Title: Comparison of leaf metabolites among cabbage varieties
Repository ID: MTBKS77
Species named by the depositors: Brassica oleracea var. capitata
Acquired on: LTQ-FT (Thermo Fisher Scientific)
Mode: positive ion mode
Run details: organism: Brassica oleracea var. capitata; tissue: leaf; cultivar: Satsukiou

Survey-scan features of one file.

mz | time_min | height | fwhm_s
796.521 | 51.98 | 2.7e4 | 14
1369.385 | 51.98 | 2.1e4 | 48
961.587 | 51.98 | 1.8e4 | 14
1371.382 | 51.98 | 1.8e4 | 116
1450.951 | 51.98 | 1.2e4 | 41
843.699 | 51.98 | 9.1e3 | 16
308.001 | 52.01 | 4.6e4 | 16
382.029 | 52.01 | 3.4e4 | 7
873.581 | 52.01 | 1.5e4 | 103
117.590 | 52.01 | 1.5e4 | 44
1139.575 | 52.01 | 1.4e4 | 65
188.019 | 52.04 | 3.7e4 | 28
378.018 | 52.04 | 1.9e4 | 9
541.281 | 52.04 | 1.1e4 | 30
842.716 | 52.04 | 8.9e3 | 49
630.191 | 52.07 | 1.3e4 | 32
962.590 | 52.07 | 1.1e4 | 18
556.173 | 52.07 | 9.1e3 | 19
842.652 | 52.10 | 2.0e4 | 57
379.046 | 52.10 | 1.4e4 | 18
818.915 | 52.10 | 1.3e4 | 21
1036.777 | 52.10 | 1.2e4 | 16
382.029 | 52.13 | 3.6e4 | 79
852.250 | 52.13 | 1.1e4 | 47
998.290 | 52.13 | 1.0e4 | 45
308.000 | 52.16 | 4.2e4 | 9
844.679 | 52.16 | 3.4e4 | 57
189.018 | 52.16 | 2.2e4 | 35
376.051 | 52.16 | 1.1e4 | 95
1123.506 | 52.16 | 1.0e4 | 27
482.405 | 52.19 | 1.7e4 | 40
1231.247 | 52.19 | 1.5e4 | 32
421.323 | 52.19 | 8.9e3 | 11
380.025 | 52.22 | 1.1e4 | 11
842.627 | 52.25 | 2.7e4 | 72
236.177 | 52.25 | 1.3e4 | 56
738.507 | 52.25 | 1.1e4 | 35
727.335 | 52.25 | 1.1e4 | 39
811.402 | 52.25 | 1.0e4 | 26
376.022 | 52.28 | 2.9e4 | 51
1231.749 | 52.28 | 1.4e4 | 60
352.321 | 52.28 | 1.2e4 | 17
308.001 | 52.31 | 4.1e4 | 9
188.020 | 52.31 | 3.9e4 | 7
309.997 | 52.31 | 3.1e4 | 18
1123.534 | 52.31 | 2.7e4 | 102
469.400 | 52.31 | 1.5e4 | 17
117.590 | 52.31 | 1.5e4 | 25
117.590 | 52.31 | 1.4e4 | 17
1232.249 | 52.31 | 1.0e4 | 16
561.843 | 52.34 | 3.4e4 | 254
615.499 | 52.34 | 3.3e4 | 49
377.046 | 52.34 | 1.7e4 | 10
352.321 | 52.34 | 1.4e4 | 8
397.383 | 52.34 | 1.4e4 | 94
1107.676 | 52.34 | 1.3e4 | 60
1139.696 | 52.34 | 1.1e4 | 20
871.552 | 52.34 | 8.7e3 | 21
188.019 | 52.36 | 3.3e4 | 34
924.273 | 52.36 | 1.5e4 | 31
777.553 | 52.36 | 1.2e4 | 16
1384.398 | 52.36 | 1.2e4 | 32
827.565 | 52.36 | 8.6e3 | 17
1372.381 | 52.39 | 1.4e4 | 49
1451.955 | 52.39 | 1.3e4 | 65
1119.770 | 52.39 | 9.3e3 | 22
799.534 | 52.42 | 2.3e4 | 22
871.533 | 52.42 | 1.2e4 | 22
562.845 | 52.42 | 1.1e4 | 17
880.630 | 52.42 | 1.0e4 | 16
795.582 | 52.47 | 2.3e4 | 31
778.511 | 52.47 | 1.9e4 | 13
189.018 | 52.47 | 1.9e4 | 28
761.485 | 52.47 | 1.4e4 | 14
783.466 | 52.47 | 1.3e4 | 8
1088.522 | 52.47 | 1.1e4 | 56
1065.638 | 52.47 | 1.0e4 | 52
1085.696 | 52.47 | 9.6e3 | 24
308.000 | 52.50 | 3.9e4 | 8
607.325 | 52.50 | 9.1e3 | 17
303.647 | 52.52 | 4.4e4 | 22
608.307 | 52.52 | 3.6e4 | 24
607.249 | 52.52 | 3.3e4 | 19
1385.825 | 52.52 | 1.3e4 | 19
1139.732 | 52.52 | 1.1e4 | 39
1140.700 | 52.52 | 1.1e4 | 13
1019.753 | 52.52 | 1.0e4 | 9
794.579 | 52.55 | 5.6e4 | 28
303.642 | 52.55 | 1.8e4 | 25
1216.571 | 52.55 | 1.3e4 | 17
1101.636 | 52.55 | 1.2e4 | 21
612.208 | 52.55 | 1.1e4 | 49
708.467 | 52.55 | 1.0e4 | 24
1089.523 | 52.55 | 1.0e4 | 8
303.639 | 52.57 | 2.3e4 | 22
1213.578 | 52.57 | 2.1e4 | 14
561.818 | 52.57 | 2.0e4 | 115
616.502 | 52.57 | 2.0e4 | 46
606.284 | 52.57 | 1.1e4 | 17
1215.565 | 52.57 | 1.1e4 | 29
